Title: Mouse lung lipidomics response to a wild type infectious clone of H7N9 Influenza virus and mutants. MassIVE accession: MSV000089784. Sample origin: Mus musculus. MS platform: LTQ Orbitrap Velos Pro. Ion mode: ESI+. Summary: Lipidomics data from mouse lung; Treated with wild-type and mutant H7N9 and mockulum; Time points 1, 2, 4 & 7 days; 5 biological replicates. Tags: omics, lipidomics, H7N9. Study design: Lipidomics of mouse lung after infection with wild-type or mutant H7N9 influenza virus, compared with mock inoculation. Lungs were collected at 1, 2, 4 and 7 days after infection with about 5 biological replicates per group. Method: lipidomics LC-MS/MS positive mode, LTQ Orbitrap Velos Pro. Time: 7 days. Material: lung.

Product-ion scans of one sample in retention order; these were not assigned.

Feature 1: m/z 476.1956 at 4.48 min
221.148 4
295.195 4
312.284 2
369.144 29
413.319 7
431.183 5
443.176 8
458.352 15
459.195 100

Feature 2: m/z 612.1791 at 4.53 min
149.044 28
221.083 39
281.049 20
285.008 40
287.005 32
299.059 22
355.068 65
356.069 44
357.065 100
402.981 22

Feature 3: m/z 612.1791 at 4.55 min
221.131 6
281.141 6
355.036 54
356.046 42
357.052 100
373.172 5
427.300 15
579.189 10
594.466 11
595.307 4

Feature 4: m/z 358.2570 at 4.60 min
85.122 17
137.175 29
155.153 61
246.207 15
277.265 12
295.235 33
299.220 50
313.173 100
340.276 18
341.227 43

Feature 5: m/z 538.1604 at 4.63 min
149.044 91
281.049 63
282.050 24
283.047 63
299.060 84
300.061 38
301.057 100
346.971 28
361.023 19
417.032 66

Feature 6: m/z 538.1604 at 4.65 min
281.052 9
282.104 5
282.988 11
505.047 44
519.695 4
521.096 100
522.058 2

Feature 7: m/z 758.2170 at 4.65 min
149.044 84
184.072 58
221.083 50
225.042 42
281.049 84
285.008 27
299.060 100
341.017 36
344.974 27
359.027 60

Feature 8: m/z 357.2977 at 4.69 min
113.084 15
114.978 46
133.012 24
137.097 15
155.086 21
245.181 100
299.222 20
312.221 16
325.218 16
339.247 23

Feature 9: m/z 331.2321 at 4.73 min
185.114 100
185.884 3
187.111 10
199.142 18
253.016 4
256.177 15

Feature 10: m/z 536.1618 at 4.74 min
149.044 57
167.054 12
221.083 10
223.062 11
281.050 80
299.060 100
341.016 10
344.974 25
359.026 15
415.034 46

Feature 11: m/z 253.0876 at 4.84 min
151.161 9
175.109 5
179.210 6
193.178 12
195.097 20
197.227 11
211.158 14
217.221 25
225.223 8
235.250 100

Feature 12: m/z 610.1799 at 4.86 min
149.044 16
221.083 29
239.094 14
281.050 14
285.008 29
299.060 18
355.068 100
400.983 13
415.035 9
425.325 9

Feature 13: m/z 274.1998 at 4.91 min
142.122 28
173.170 12
186.238 7
187.214 44
203.040 100
204.133 19
229.226 28
231.100 12
256.222 22
257.192 46

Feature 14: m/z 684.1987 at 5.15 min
149.044 32
221.083 35
225.041 30
239.093 18
285.008 23
299.061 18
341.016 63
355.068 62
359.027 100
429.086 39

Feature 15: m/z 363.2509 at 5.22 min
148.960 16
219.122 4
247.118 100
263.172 4
265.142 13
303.066 4
318.348 8
331.331 8
345.155 44
346.153 10

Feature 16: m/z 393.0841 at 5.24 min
148.969 22
150.956 14
154.993 90
239.177 17
280.054 22
281.081 19
333.387 21
337.075 100
348.234 20
375.178 68

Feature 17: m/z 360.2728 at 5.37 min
85.069 34
144.928 46
163.139 8
181.126 21
199.170 14
283.169 51
297.076 14
301.164 100
315.178 21
342.122 8

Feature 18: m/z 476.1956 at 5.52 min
220.963 9
295.072 7
369.166 30
395.269 5
413.283 13
416.123 4
431.231 9
443.150 8
458.389 30
459.133 100

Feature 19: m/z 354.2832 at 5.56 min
103.070 100
175.067 67
267.014 2
291.284 3
301.323 6
309.200 11
318.270 2
319.354 7
336.329 16
337.241 37

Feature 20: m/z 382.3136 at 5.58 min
103.101 100
175.153 65
284.171 9
301.282 12
319.292 14
323.203 53
337.240 41
350.207 10
364.282 49
365.311 33

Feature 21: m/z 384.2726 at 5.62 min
85.082 27
163.128 100
181.068 32
187.108 24
205.165 23
223.173 15
307.244 23
325.312 34
337.319 15
339.313 23

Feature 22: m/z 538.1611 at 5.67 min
149.044 82
167.054 21
281.050 78
282.050 31
283.047 76
299.060 89
300.062 33
301.057 100
346.972 37
417.032 75

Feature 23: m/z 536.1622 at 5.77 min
149.044 58
167.054 14
221.083 12
223.062 9
281.050 76
299.060 100
341.016 11
344.974 25
359.027 15
415.034 46

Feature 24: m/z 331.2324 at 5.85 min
185.079 100
185.773 10
187.090 8
199.128 17
252.973 23
254.983 11
256.249 14
271.296 7
286.176 5
313.355 10

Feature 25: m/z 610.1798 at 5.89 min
149.044 19
221.083 28
239.093 11
281.049 14
285.008 28
299.060 19
355.068 100
400.982 12
415.035 9
425.324 10

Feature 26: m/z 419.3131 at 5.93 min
85.107 17
127.047 63
148.958 22
275.089 100
293.215 41
356.313 8
358.949 8
374.256 16
401.333 31
402.207 6

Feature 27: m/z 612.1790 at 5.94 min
149.044 24
221.083 34
239.094 16
285.008 26
287.005 18
299.060 20
355.068 56
356.068 44
357.065 100
402.980 16

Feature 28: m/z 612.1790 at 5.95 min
281.015 5
355.138 54
356.028 27
357.008 100
373.122 8
427.379 4
567.374 4
579.155 8
594.345 10
595.221 8

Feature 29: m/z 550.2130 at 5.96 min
104.106 13
149.044 39
184.072 21
221.083 100
225.041 52
239.093 42
281.050 18
295.102 18
299.060 28
369.119 14

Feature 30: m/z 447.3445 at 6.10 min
99.073 8
140.998 60
289.073 77
307.147 36
384.346 9
387.196 6
411.087 6
429.175 23
430.169 10
431.095 100

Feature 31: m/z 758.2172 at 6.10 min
149.044 67
184.072 85
221.083 36
225.041 27
281.049 67
299.060 100
341.015 41
355.068 38
359.027 69
415.035 48

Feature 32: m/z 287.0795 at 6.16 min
177.024 100
185.142 6
187.053 5
227.046 7
227.942 6
242.298 8
243.140 5
255.176 8
269.173 49
270.205 16

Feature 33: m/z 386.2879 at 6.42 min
84.988 22
109.086 39
144.959 36
165.084 46
183.073 100
189.142 29
207.170 28
323.191 55
327.197 79
341.165 88

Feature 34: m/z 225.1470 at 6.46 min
55.055 12
99.132 6
111.103 6
153.142 21
163.125 6
165.132 8
179.212 20
189.120 27
197.137 8
207.159 100

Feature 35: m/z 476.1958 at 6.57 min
221.140 8
295.202 4
335.268 5
369.114 38
395.300 3
413.327 5
431.344 6
443.107 11
458.333 24
459.182 100

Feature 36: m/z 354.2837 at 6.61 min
103.033 100
175.094 71
267.059 4
285.238 7
291.320 2
309.236 7
336.298 10
337.239 38
337.888 3

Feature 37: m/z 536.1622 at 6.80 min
149.044 56
167.054 12
221.083 11
223.062 10
281.050 75
299.060 100
341.016 11
344.974 23
359.027 17
415.034 45

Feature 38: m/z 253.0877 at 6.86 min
179.183 7
193.123 7
194.973 24
197.160 13
207.191 14
210.997 36
211.977 8
217.189 24
225.173 6
235.166 100

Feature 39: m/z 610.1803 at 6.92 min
149.044 16
221.083 28
239.093 14
281.049 15
285.008 30
299.060 19
355.068 100
400.982 11
415.034 10
425.323 10

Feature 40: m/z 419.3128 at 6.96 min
127.032 59
148.959 9
265.302 10
274.260 10
275.119 100
293.131 41
374.195 10
383.136 8
401.241 34
402.285 10

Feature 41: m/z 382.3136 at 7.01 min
103.058 100
175.137 59
319.282 8
322.128 8
324.358 9
329.264 9
337.291 68
346.079 8
364.306 61
365.293 33

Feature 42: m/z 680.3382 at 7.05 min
187.195 23
216.172 53
495.527 59
548.311 100
549.408 23
564.490 7
609.324 12
648.388 17
662.395 90
663.522 20

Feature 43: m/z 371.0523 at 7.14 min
116.967 14
159.014 3
195.035 100
268.948 7
285.008 2
310.995 9
329.005 11
353.042 3
355.068 3
371.053 6

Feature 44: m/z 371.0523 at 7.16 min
128.964 23
146.932 23
195.002 13
241.136 24
259.126 100
283.041 9
326.218 9
328.948 64
353.110 24
355.033 47

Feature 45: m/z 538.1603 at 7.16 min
149.044 100
151.041 23
281.050 52
282.049 29
283.047 69
299.060 72
300.060 35
301.057 87
346.972 40
417.033 25

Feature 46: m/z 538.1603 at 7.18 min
281.083 11
282.118 6
283.017 11
465.155 13
493.289 2
505.095 38
520.367 17
521.166 100

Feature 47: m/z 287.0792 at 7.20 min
128.078 5
177.060 100
185.106 8
227.087 9
241.214 6
245.145 17
255.103 6
259.187 5
269.238 59
270.103 18

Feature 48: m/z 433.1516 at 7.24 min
215.202 8
245.058 10
279.117 25
321.008 48
322.928 14
335.188 26
377.087 100
387.337 9
388.240 19
415.268 7

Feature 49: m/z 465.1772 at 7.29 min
331.121 4
377.113 3
387.185 63
409.108 30
420.052 2
433.162 100
433.999 3
446.366 2
447.323 4
448.129 6

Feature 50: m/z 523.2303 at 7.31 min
341.306 13
439.281 20
463.346 15
465.241 100
477.777 13
478.561 12
487.346 13
504.532 51
505.372 87
506.333 15

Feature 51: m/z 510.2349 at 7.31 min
117.009 7
313.118 4
321.027 8
331.129 100
369.181 13
377.089 41
387.191 54
409.116 11
433.151 90
465.177 18

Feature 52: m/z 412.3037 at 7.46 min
121.015 7
145.011 13
191.114 27
209.097 12
215.155 12
251.180 10
353.308 16
367.220 19
394.205 11
412.300 100

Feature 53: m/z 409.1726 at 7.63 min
99.057 8
331.281 35
349.211 21
351.352 12
353.098 8
364.342 26
373.329 14
377.232 62
391.337 100
392.381 27

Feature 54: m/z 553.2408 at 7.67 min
359.333 4
461.295 13
465.262 5
466.233 6
493.457 4
495.260 100
508.288 7
534.395 7
535.367 15
536.227 17

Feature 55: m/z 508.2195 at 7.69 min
122.030 24
378.380 3
421.411 18
445.376 6
448.375 3
463.152 100
464.275 4
472.330 4
490.369 15
491.411 10

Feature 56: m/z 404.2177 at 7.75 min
202.202 9
203.163 12
241.086 11
319.133 13
323.268 11
325.352 17
341.214 100
359.271 65
386.207 59
387.224 47

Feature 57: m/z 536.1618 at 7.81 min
149.044 59
167.054 13
221.083 12
223.062 11
281.050 77
299.060 100
341.016 10
344.974 25
359.026 17
415.034 47

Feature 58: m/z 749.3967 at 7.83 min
116.070 13
185.127 100
187.143 8
199.143 4
230.185 26
285.227 4
506.203 11
520.219 13
605.307 4
749.397 7

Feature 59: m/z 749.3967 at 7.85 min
185.110 35
230.144 19
506.314 13
520.360 20
563.357 24
565.346 51
603.369 79
605.407 23
617.378 100
674.445 34

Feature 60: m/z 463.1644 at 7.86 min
147.116 3
275.006 24
351.037 23
407.100 100
463.162 36
